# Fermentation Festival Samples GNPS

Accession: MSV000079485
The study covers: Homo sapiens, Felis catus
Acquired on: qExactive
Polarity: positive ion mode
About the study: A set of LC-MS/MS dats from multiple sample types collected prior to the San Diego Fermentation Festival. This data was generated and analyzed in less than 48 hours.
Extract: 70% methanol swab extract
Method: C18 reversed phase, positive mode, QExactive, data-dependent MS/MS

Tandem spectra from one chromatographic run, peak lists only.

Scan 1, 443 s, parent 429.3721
105.0702 (30) 107.0857 (32) 109.1014 (59) 111.1171 (27) 121.1013 (38) 123.1171 (25) 131.0857 (23) 133.1014 (32) 135.1167 (36) 145.1008 (33) 147.1166 (40) 149.1323 (24) 157.1015 (36) 159.1168 (43) 161.1324 (25) 163.1477 (23) 173.1324 (24) 253.1946 (35) 271.2050 (31) 393.3514 (98) 411.3627 (100) 429.3689 (41)

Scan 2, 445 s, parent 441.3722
107.0858 (13) 109.1014 (26) 119.0856 (8) 121.1012 (17) 123.1169 (15) 133.1011 (11) 135.1167 (12) 137.1324 (9) 147.1167 (10) 149.1323 (13) 161.1323 (10) 163.1477 (8) 175.1479 (10) 177.1635 (9) 189.1635 (9) 191.1790 (7) 203.1792 (47) 205.1586 (15) 217.1948 (18) 345.2782 (9) 423.3627 (22) 441.3736 (100)

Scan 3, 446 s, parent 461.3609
105.0705 (5) 107.0859 (7) 109.1014 (18) 111.1168 (6) 121.1016 (6) 123.1168 (5) 133.1015 (7) 149.1323 (9) 153.0904 (7) 159.1161 (5) 163.1110 (6) 163.1486 (7) 177.1629 (5) 185.1308 (5) 199.1318 (8) 200.1360 (8) 381.3496 (5) 397.3440 (9) 415.3576 (6) 425.3410 (23) 443.3507 (32) 461.3557 (100)

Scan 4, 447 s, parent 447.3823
107.0857 (27) 109.1014 (31) 111.1170 (20) 119.0851 (15) 121.1015 (19) 123.1166 (20) 133.1015 (21) 135.1166 (30) 145.1007 (15) 147.1165 (25) 149.1324 (25) 157.1006 (16) 159.1169 (21) 161.1319 (24) 163.1484 (20) 175.1109 (15) 177.1630 (16) 253.1956 (21) 383.3689 (20) 393.3506 (61) 411.3624 (100) 429.3730 (95)

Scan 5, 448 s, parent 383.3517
107.0856 (19) 109.1015 (100) 111.0808 (15) 111.1171 (61) 113.0963 (16) 119.0857 (21) 121.1014 (34) 123.1169 (50) 125.1324 (17) 127.1121 (10) 133.1010 (35) 135.1170 (38) 137.1322 (29) 147.1167 (26) 149.1325 (25) 161.1324 (25) 163.1481 (21) 175.1482 (16) 189.1636 (14) 203.1790 (9) 311.2719 (16) 365.2816 (9)

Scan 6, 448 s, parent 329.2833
107.0858 (31) 109.1016 (57) 119.0855 (35) 121.1012 (40) 123.1173 (28) 133.1010 (33) 135.1168 (26) 147.1171 (24) 149.1323 (21) 159.1168 (13) 161.1325 (13) 163.1480 (27) 173.1322 (15) 175.1480 (100) 187.1479 (12) 189.1638 (63) 201.1636 (15) 203.1784 (12) 207.1740 (35) 215.1795 (16) 311.2729 (51) 329.2834 (34)

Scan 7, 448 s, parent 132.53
100.0141 (9) 100.9564 (3) 105.0701 (19) 115.9643 (14) 117.9597 (100) 118.9676 (26)

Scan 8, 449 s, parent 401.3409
105.0701 (7) 107.0858 (10) 109.1012 (20) 111.1172 (4) 119.0856 (10) 121.1009 (9) 123.1168 (9) 127.0752 (9) 133.1006 (13) 135.1168 (12) 137.1325 (8) 147.1165 (9) 149.1325 (4) 159.1162 (6) 161.1321 (8) 175.1118 (10) 213.1640 (4) 253.1945 (4) 291.2679 (9) 365.3192 (21) 383.3309 (39) 401.3409 (100)

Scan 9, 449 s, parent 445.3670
107.0858 (46) 109.1014 (58) 111.1170 (30) 121.1013 (46) 123.1170 (32) 133.1009 (29) 135.1167 (35) 145.1010 (50) 147.1167 (38) 159.1167 (32) 173.1322 (29) 199.1480 (30) 245.1530 (30) 251.1792 (44) 255.1741 (42) 269.1895 (59) 273.1844 (37) 287.2001 (100) 381.3513 (37) 391.3351 (35) 409.3460 (67) 427.3562 (90)

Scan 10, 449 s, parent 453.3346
109.1014 (11) 121.1012 (9) 123.1169 (8) 133.1011 (6) 135.1166 (8) 137.1325 (10) 149.0962 (7) 161.1322 (6) 189.1271 (10) 201.1271 (6) 203.1428 (9) 229.1223 (8) 279.1738 (6) 285.2210 (7) 297.1849 (11) 353.2838 (6) 389.3207 (5) 393.3116 (6) 407.3309 (19) 417.3150 (15) 435.3252 (85) 453.3343 (100)

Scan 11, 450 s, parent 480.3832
109.1013 (4) 133.1010 (2) 283.2063 (3) 313.2513 (4) 327.2677 (19) 351.3038 (2) 381.3144 (8) 393.3130 (4) 403.3350 (6) 411.3618 (2) 421.3459 (100) 439.3574 (72)

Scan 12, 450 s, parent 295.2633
105.0703 (31) 107.0858 (34) 109.1014 (66) 111.1172 (32) 119.0856 (36) 121.1013 (40) 123.1169 (39) 133.1011 (46) 135.1168 (43) 137.0957 (27) 147.1168 (48) 149.1326 (44) 151.1116 (32) 161.1318 (44) 163.1477 (27) 165.1272 (27) 175.1480 (31) 179.1427 (23) 189.1633 (24) 245.2260 (100) 263.2368 (53) 277.2162 (40)

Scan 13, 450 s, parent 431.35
107.0858 (18) 109.1014 (25) 111.1170 (16) 119.0856 (13) 121.1013 (16) 123.1170 (17) 133.1011 (16) 135.1167 (19) 145.1012 (22) 149.1324 (16) 157.1011 (13) 159.1165 (14) 163.1479 (15) 171.1168 (14) 177.0907 (38) 213.1637 (16) 217.1225 (13) 259.1692 (23) 273.1845 (33) 275.2726 (34) 385.3449 (15) 413.3398 (100)

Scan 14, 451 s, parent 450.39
109.1016 (3) 121.0649 (13) 145.1010 (3) 161.0960 (5) 173.1323 (4) 199.1478 (3) 301.2880 (3) 339.3037 (9) 355.3352 (9) 357.3152 (8) 369.3503 (4) 379.3376 (5) 387.3633 (3) 397.3462 (25) 415.3566 (100)

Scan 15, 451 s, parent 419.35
105.0701 (43) 107.0859 (38) 109.1015 (65) 111.1173 (26) 119.0856 (33) 121.1014 (44) 123.1171 (35) 133.1013 (46) 135.1164 (33) 147.1167 (31) 159.1168 (24) 161.1323 (37) 167.1066 (30) 179.1064 (59) 201.1640 (26) 221.1539 (26) 247.1694 (24) 261.1852 (49) 273.2568 (46) 365.3195 (22) 383.3293 (40) 401.3410 (100)

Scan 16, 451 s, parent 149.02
105.0338 (53) 121.0287 (16) 121.1013 (1) 131.0491 (4) 149.0232 (100)

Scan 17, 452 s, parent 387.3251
107.0859 (15) 109.1017 (17) 111.1169 (6) 119.0860 (6) 121.1014 (21) 123.1167 (6) 125.0596 (3) 133.1010 (6) 135.1167 (70) 137.1324 (4) 149.1326 (20) 159.1166 (3) 163.1478 (27) 177.1635 (21) 179.1789 (4) 189.1630 (3) 191.1789 (6) 259.2413 (5) 261.2576 (100) 287.2729 (4) 369.3136 (12) 387.3247 (56)

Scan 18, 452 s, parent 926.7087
121.1009 (5) 125.0958 (4) 133.0856 (31) 144.9087 (4) 177.1120 (6) 179.1426 (3) 193.1592 (4) 223.1329 (6) 237.1480 (5) 299.1453 (4) 303.2311 (18) 321.2415 (100) 347.2590 (4) 365.2688 (4) 446.7643 (3) 459.4190 (4) 477.4266 (5)

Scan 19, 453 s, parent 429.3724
105.0701 (37) 107.0858 (37) 109.1014 (51) 111.1170 (28) 119.0857 (26) 121.1012 (35) 123.1169 (29) 133.1010 (33) 135.1167 (38) 145.1010 (36) 147.1166 (38) 149.1324 (33) 157.1009 (52) 159.1165 (41) 161.1323 (28) 211.1479 (26) 253.1948 (44) 257.1897 (25) 271.2054 (42) 393.3510 (100) 411.3621 (100) 429.3707 (42)

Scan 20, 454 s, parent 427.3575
107.0858 (20) 109.1014 (40) 111.1170 (17) 121.1013 (17) 123.1170 (32) 125.0598 (54) 133.1011 (16) 135.1168 (21) 137.1325 (16) 143.0702 (28) 145.1010 (36) 147.1167 (35) 149.1325 (16) 159.1167 (38) 161.1324 (24) 191.1064 (15) 199.1475 (16) 241.1946 (25) 245.1537 (21) 381.3511 (85) 409.3456 (37) 427.3565 (100)

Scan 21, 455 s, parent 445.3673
107.0858 (23) 109.1014 (31) 111.1169 (15) 121.1013 (20) 123.1170 (25) 133.1011 (20) 135.1168 (22) 145.1010 (44) 147.1167 (36) 149.1323 (21) 159.1166 (45) 161.1323 (27) 163.1478 (20) 173.1326 (16) 199.1478 (16) 227.1792 (18) 241.1946 (30) 245.1533 (16) 381.3510 (100) 391.3351 (15) 409.3451 (39) 427.3569 (25)

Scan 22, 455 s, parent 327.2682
107.0858 (60) 109.1014 (98) 119.0856 (36) 121.1013 (88) 123.1170 (29) 133.1011 (52) 135.1166 (25) 145.1010 (25) 147.1167 (37) 159.1169 (36) 161.1321 (27) 163.1481 (21) 173.1325 (23) 175.1482 (59) 187.1480 (30) 189.1636 (29) 201.1635 (36) 205.1586 (53) 219.1741 (24) 241.1948 (35) 309.2579 (29) 327.2682 (100)

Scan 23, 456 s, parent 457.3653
107.0858 (24) 109.1015 (44) 119.0856 (18) 121.1013 (26) 123.1168 (30) 133.1012 (21) 135.1167 (23) 145.1011 (17) 147.1165 (19) 149.1322 (16) 161.1322 (21) 163.1480 (17) 191.1791 (28) 201.1636 (20) 203.1788 (16) 219.1748 (32) 269.2258 (17) 287.2365 (58) 301.2508 (30) 421.3446 (20) 439.3570 (54) 457.3676 (100)

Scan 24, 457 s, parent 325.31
107.0858 (57) 109.1014 (63) 111.0807 (57) 111.1171 (39) 115.0756 (40) 121.1013 (76) 123.1168 (42) 125.0961 (68) 129.0909 (30) 135.1167 (84) 139.1116 (77) 143.1068 (23) 149.1324 (100) 153.1272 (71) 163.1480 (71) 167.1431 (42) 177.1637 (55) 181.1584 (31) 191.1792 (37) 195.1743 (18) 205.1947 (27) 233.2264 (21)

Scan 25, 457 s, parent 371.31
101.0600 (59) 111.0443 (86) 129.0546 (100) 147.0650 (43)

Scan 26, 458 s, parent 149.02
105.0338 (8) 111.0444 (1) 121.0286 (15) 149.0233 (100)

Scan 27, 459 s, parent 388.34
101.0600 (34) 111.0442 (61) 129.0546 (100) 147.0650 (52)

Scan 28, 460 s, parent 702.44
177.0177 (6) 189.1125 (4) 195.0284 (3) 203.1283 (4) 205.0127 (6) 221.0077 (12) 223.0234 (56) 227.1277 (5) 239.0183 (3) 241.1432 (3) 249.0025 (55) 251.0183 (10) 267.0131 (41) 276.9991 (4) 277.0710 (4) 295.0079 (100) 295.0795 (3) 305.0652 (4) 313.0184 (38) 323.0768 (7) 379.1375 (2) 411.2372 (4)

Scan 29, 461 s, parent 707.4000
184.0728 (23) 267.1183 (2) 321.2425 (3) 419.8634 (2) 475.1897 (11) 496.1989 (2) 503.1874 (3) 505.2758 (13) 505.3473 (3) 519.3631 (5) 521.1994 (7) 533.2678 (3) 549.2606 (3) 551.2803 (3) 577.2625 (27) 595.2700 (12) 605.3287 (11) 607.3415 (8) 633.3248 (8) 651.3332 (48) 689.4715 (2) 707.3943 (100)

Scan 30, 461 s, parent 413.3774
105.0701 (19) 107.0856 (17) 109.1014 (22) 121.1013 (16) 123.1169 (16) 133.1011 (21) 135.1167 (20) 145.1011 (23) 147.1166 (29) 149.1324 (17) 159.1167 (73) 161.1323 (41) 173.1323 (33) 177.1270 (16) 187.1483 (15) 199.1480 (23) 201.1637 (16) 213.1633 (33) 255.2100 (24) 301.1401 (15) 395.3668 (100) 413.3751 (18)
